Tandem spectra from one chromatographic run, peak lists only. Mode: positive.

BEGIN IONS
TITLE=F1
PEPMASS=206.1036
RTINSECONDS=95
118.068 4
144.076 4
146.061 21
159.093 18
170.060 9
188.046 4
188.072 100
189.077 15
END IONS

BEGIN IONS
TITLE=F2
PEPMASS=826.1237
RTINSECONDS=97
84.902 13
189.075 13
205.098 35
206.105 13
210.113 8
353.969 8
374.908 7
500.944 9
562.263 8
622.030 100
623.035 10
698.895 8
804.986 10
824.035 7
END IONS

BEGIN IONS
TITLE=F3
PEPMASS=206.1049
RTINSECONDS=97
118.065 9
132.082 8
143.075 6
144.044 5
144.079 11
146.061 35
147.060 4
159.093 14
188.072 100
189.077 15
END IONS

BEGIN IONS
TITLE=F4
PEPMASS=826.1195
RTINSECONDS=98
188.068 15
205.093 21
494.009 9
540.009 10
541.912 8
544.924 6
558.007 7
622.025 100
622.258 6
623.032 20
639.969 7
696.917 7
697.647 8
798.728 6
END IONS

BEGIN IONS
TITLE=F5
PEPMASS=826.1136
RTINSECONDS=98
175.030 7
188.067 12
205.097 37
207.101 6
287.959 8
354.956 8
365.182 6
411.972 6
622.032 100
623.030 23
624.029 7
734.390 7
738.129 8
758.709 6
END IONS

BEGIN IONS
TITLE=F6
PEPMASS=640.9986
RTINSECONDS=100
207.955 34
225.965 40
290.086 69
296.053 35
388.437 42
395.917 48
430.422 35
431.982 48
525.089 34
563.344 35
582.031 100
602.004 34
602.028 37
637.946 35
END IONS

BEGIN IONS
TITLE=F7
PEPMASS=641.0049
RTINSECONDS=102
184.979 31
265.943 28
283.034 34
284.027 40
319.223 30
351.962 25
428.177 38
455.989 41
507.680 30
519.006 26
600.169 27
602.015 85
604.045 25
641.000 100
END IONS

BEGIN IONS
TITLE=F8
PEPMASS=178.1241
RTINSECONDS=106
91.053 13
119.050 14
121.029 6
123.082 6
136.933 6
139.142 8
155.974 5
158.965 5
168.991 6
178.123 100
END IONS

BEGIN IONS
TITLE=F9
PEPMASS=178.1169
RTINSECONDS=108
91.059 41
119.048 100
136.931 32
141.087 35
153.953 35
154.942 22
155.972 38
158.973 38
164.068 48
167.038 32
169.955 43
END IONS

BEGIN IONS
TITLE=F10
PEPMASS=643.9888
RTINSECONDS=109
288.929 21
316.064 21
331.954 22
340.226 20
344.404 20
350.951 28
424.111 20
498.871 28
515.434 23
518.007 38
533.075 26
601.966 21
641.003 100
641.522 24
END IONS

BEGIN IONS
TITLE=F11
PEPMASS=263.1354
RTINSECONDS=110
109.100 8
141.017 16
162.923 8
167.081 9
216.082 8
222.031 10
241.103 6
242.901 10
261.134 100
263.136 49
END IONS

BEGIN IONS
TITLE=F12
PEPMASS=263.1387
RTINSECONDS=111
174.015 5
261.131 100
263.138 28
END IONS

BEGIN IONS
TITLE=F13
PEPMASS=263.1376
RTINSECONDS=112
261.130 100
263.136 34
END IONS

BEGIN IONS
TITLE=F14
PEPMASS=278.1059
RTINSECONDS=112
149.018 9
173.087 11
183.915 11
187.107 9
205.085 10
207.042 10
217.108 13
229.894 9
236.155 10
249.111 9
251.080 12
265.099 9
276.118 100
278.109 33
END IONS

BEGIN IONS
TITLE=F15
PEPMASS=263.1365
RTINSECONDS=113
261.132 100
263.137 37
END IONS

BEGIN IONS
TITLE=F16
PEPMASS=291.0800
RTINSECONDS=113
123.040 6
131.081 6
135.094 7
148.045 7
176.999 6
177.045 15
195.047 5
204.067 5
205.020 5
207.057 6
221.076 20
249.041 7
289.092 61
291.083 100
END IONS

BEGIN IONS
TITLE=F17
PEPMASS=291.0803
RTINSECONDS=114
104.057 9
142.065 8
143.988 8
163.026 8
179.001 16
181.035 10
188.078 9
195.054 8
200.005 11
221.075 31
236.995 8
249.047 9
289.089 67
291.082 100
END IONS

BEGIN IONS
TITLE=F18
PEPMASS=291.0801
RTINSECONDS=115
130.083 5
132.103 4
133.019 7
159.031 5
172.060 4
177.045 4
195.052 5
231.080 7
244.168 4
247.111 5
249.044 5
265.105 6
289.091 44
291.082 100
END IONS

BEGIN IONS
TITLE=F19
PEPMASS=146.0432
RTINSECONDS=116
84.958 8
114.036 15
119.037 11
122.042 15
126.042 33
126.119 12
133.031 21
133.981 10
134.029 13
135.047 11
146.044 100
END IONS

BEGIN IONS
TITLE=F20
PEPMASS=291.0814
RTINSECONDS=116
86.099 10
111.078 8
120.077 6
159.068 8
174.053 6
177.044 11
189.119 6
196.060 6
231.086 9
246.040 10
265.099 16
273.055 6
289.091 68
291.081 100
END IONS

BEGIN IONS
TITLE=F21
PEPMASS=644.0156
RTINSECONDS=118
214.980 10
228.915 10
246.919 9
290.014 7
540.003 9
559.110 10
572.193 10
602.012 22
608.953 9
622.021 7
641.009 28
641.239 8
641.401 10
644.011 100
END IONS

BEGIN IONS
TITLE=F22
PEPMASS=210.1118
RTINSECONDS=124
93.072 5
96.045 4
103.074 6
149.106 4
157.995 5
175.076 4
181.951 4
184.120 6
186.030 9
193.054 5
193.084 4
193.133 8
205.144 5
210.113 100
END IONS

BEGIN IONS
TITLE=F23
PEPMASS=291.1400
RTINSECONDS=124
116.073 12
163.156 9
169.084 9
173.064 8
176.070 9
219.114 12
223.019 13
226.910 10
228.119 10
233.082 9
250.128 10
255.103 9
259.124 17
291.143 100
END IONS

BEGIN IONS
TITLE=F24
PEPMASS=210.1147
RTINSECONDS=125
96.043 9
121.073 8
124.073 14
135.079 9
152.070 8
164.026 6
171.899 7
185.965 8
187.090 8
191.107 6
210.113 100
END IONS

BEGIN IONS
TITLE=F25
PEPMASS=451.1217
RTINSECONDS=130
125.047 5
146.098 5
147.117 11
233.090 7
239.087 5
303.122 6
326.137 5
330.251 6
331.178 10
355.053 5
375.058 6
390.124 6
417.100 6
451.120 100
END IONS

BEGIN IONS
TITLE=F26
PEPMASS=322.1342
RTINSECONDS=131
128.106 6
181.099 15
192.075 7
207.044 7
214.063 7
251.084 12
257.182 8
265.121 7
291.159 15
305.898 8
307.147 7
320.141 100
320.241 8
322.134 45
END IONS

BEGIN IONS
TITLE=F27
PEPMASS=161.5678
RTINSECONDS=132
113.033 19
119.002 12
122.041 6
126.044 62
128.079 8
135.049 24
137.009 9
139.053 100
140.055 6
145.018 8
146.022 6
148.057 94
149.059 7
END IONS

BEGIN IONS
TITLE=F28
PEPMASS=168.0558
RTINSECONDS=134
84.958 6
88.993 3
91.023 4
104.030 3
117.042 2
125.992 3
126.044 6
131.009 2
139.053 16
146.042 2
147.050 3
148.057 12
155.053 3
168.055 100
END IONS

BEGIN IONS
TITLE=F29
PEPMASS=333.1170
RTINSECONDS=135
84.081 1
116.073 1
135.010 1
151.032 1
161.065 1
182.067 1
233.074 2
239.086 1
259.021 1
275.113 10
276.116 1
277.092 1
287.117 1
333.116 100
END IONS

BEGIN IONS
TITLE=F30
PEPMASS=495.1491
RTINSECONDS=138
142.940 8
198.098 4
201.050 4
225.094 4
254.114 4
327.129 5
350.132 4
374.074 5
375.208 11
376.214 9
415.677 5
443.775 6
493.133 7
495.149 100
END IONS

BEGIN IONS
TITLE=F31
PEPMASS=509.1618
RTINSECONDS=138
113.963 6
155.002 5
167.081 6
195.061 5
281.096 5
297.122 7
302.116 6
338.136 5
371.167 5
373.000 6
434.189 5
499.694 6
507.188 6
509.164 100
END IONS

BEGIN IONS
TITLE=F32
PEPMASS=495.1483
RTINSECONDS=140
162.862 2
192.037 2
239.089 3
283.113 3
296.044 2
371.143 2
375.203 12
415.196 2
416.374 3
417.110 3
424.452 2
442.863 2
493.175 3
495.151 100
END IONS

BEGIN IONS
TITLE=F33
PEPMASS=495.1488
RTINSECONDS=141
140.993 6
145.085 7
159.081 10
161.062 11
183.079 100
254.068 7
269.122 8
309.099 7
353.957 6
375.199 6
376.203 7
410.152 7
413.791 6
495.148 93
END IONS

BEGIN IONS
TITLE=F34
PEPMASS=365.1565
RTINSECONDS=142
251.079 1
305.157 1
363.162 25
365.158 100
END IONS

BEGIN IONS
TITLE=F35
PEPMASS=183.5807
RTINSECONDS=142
126.044 27
139.053 29
145.017 19
148.058 26
159.968 4
160.064 4
161.066 100
163.028 21
181.040 14
END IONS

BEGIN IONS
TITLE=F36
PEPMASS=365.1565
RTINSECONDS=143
305.158 15
363.163 100
365.157 25
END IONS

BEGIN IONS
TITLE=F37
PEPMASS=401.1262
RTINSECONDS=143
89.056 7
159.082 5
163.028 4
181.042 5
207.058 6
233.068 5
251.081 14
277.096 13
321.119 9
365.148 100
366.151 25
395.844 4
401.131 5
END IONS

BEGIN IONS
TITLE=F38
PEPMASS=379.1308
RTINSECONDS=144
163.032 6
181.041 4
189.042 3
207.059 3
221.071 3
225.068 4
233.073 5
239.092 2
251.082 6
277.097 7
319.137 7
321.127 4
377.142 30
379.134 100
END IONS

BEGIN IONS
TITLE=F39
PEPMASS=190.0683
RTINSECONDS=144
83.874 3
113.037 4
125.997 3
126.046 8
129.981 2
135.053 2
139.052 9
142.040 2
148.057 6
161.066 39
168.053 4
173.112 2
178.998 4
190.069 100
END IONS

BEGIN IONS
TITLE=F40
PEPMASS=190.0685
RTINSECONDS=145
98.973 2
113.047 3
125.967 4
126.043 3
132.016 4
139.036 4
139.054 8
144.045 3
145.019 3
148.058 11
161.065 38
163.031 4
168.057 4
190.068 100
END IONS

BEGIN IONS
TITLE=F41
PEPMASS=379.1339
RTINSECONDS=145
189.046 5
261.132 4
277.098 5
319.136 6
377.142 100
379.134 65
END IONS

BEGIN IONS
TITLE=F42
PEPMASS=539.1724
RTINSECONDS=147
177.103 2
419.223 13
420.230 2
421.228 2
438.235 2
439.241 2
454.228 2
511.478 2
520.129 2
521.223 2
536.228 2
537.196 2
537.243 2
539.175 100
END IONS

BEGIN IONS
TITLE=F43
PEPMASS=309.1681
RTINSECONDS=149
102.061 7
125.048 9
125.079 11
162.124 9
163.151 10
210.027 9
211.057 11
217.105 9
238.158 8
273.154 10
282.172 7
290.024 9
291.056 8
309.170 100
END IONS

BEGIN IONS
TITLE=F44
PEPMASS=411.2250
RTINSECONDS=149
89.057 4
343.142 7
361.158 5
409.184 100
END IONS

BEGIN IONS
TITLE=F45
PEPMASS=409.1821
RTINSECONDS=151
349.183 6
407.189 46
409.183 100
END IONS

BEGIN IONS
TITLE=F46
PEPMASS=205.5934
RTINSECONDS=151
126.044 9
139.051 24
145.017 10
148.059 10
161.066 70
163.027 25
181.038 15
183.078 100
184.079 5
189.045 11
END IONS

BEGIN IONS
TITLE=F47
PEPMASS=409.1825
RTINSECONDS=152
349.183 13
407.189 100
409.186 18
END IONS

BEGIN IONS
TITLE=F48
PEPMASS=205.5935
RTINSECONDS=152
126.045 10
139.052 18
145.016 14
146.931 5
148.058 12
161.066 76
162.063 6
163.030 30
169.123 4
181.040 10
182.012 5
183.078 100
184.085 5
190.001 5
END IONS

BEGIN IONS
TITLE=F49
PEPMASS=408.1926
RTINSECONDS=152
349.184 50
350.188 8
408.193 100
END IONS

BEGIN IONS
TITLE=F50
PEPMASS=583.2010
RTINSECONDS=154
248.994 5
259.126 3
306.128 4
358.180 3
423.236 4
463.255 10
464.253 4
475.864 10
481.259 4
503.250 3
540.176 6
558.011 6
581.223 4
583.202 100
END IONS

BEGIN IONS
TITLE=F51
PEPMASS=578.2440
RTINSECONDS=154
251.086 8
277.088 4
321.778 7
353.987 4
390.901 4
453.212 4
481.262 100
482.266 30
483.262 7
497.226 9
503.220 4
525.469 4
536.168 4
575.656 6
END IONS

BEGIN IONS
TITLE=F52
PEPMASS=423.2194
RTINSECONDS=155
99.983 3
117.070 3
147.001 4
154.044 3
221.078 3
231.052 3
275.841 3
291.107 3
311.346 3
335.173 3
363.065 3
363.159 7
421.167 57
423.220 100
END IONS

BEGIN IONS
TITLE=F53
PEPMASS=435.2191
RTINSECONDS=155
89.058 6
181.962 6
224.039 5
241.148 9
289.939 6
296.073 6
355.193 7
363.168 7
368.084 5
396.157 7
419.030 7
433.169 6
433.211 9
435.221 100
END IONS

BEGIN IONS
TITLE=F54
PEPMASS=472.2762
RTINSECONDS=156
133.088 10
155.067 15
175.095 11
217.115 16
243.133 9
267.930 9
288.105 11
316.968 9
317.104 8
358.063 9
388.115 8
455.247 100
456.252 16
457.250 9
END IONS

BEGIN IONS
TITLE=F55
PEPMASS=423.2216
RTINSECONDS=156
102.058 4
129.965 5
194.153 5
228.163 5
251.074 5
280.091 6
308.124 5
331.987 6
346.148 6
384.137 5
390.673 4
404.410 7
421.173 32
423.222 100
END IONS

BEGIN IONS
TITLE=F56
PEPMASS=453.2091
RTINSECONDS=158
89.060 1
227.101 1
251.080 1
283.175 1
377.661 1
393.216 1
394.269 1
396.043 1
419.230 1
451.111 1
451.178 1
451.218 14
453.210 100
END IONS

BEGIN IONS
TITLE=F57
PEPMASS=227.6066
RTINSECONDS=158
89.059 10
126.044 15
139.052 10
145.018 13
148.058 10
161.066 46
163.028 29
181.038 10
183.079 77
189.044 16
196.091 10
205.091 100
207.054 56
225.066 11
END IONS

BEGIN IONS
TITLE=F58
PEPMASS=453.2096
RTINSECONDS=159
393.210 12
451.215 100
453.211 23
END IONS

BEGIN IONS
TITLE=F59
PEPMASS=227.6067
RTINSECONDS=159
89.059 6
126.044 10
139.054 10
145.020 14
148.055 5
161.066 31
163.029 14
174.073 9
181.040 10
183.079 44
189.043 19
205.093 100
207.054 35
225.066 10
END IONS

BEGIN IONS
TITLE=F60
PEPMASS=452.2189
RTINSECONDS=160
393.210 52
394.213 9
452.220 100
END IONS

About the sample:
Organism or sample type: Homo sapiens
Instrument: maXis impact HD
Material: stool (fecal swab)
Method: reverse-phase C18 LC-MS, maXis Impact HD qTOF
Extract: 90% ethanol-water
Project: American Gut Phase 1 - Metabolomics
Keywords: human, stool, fecal, metabolome
Accession: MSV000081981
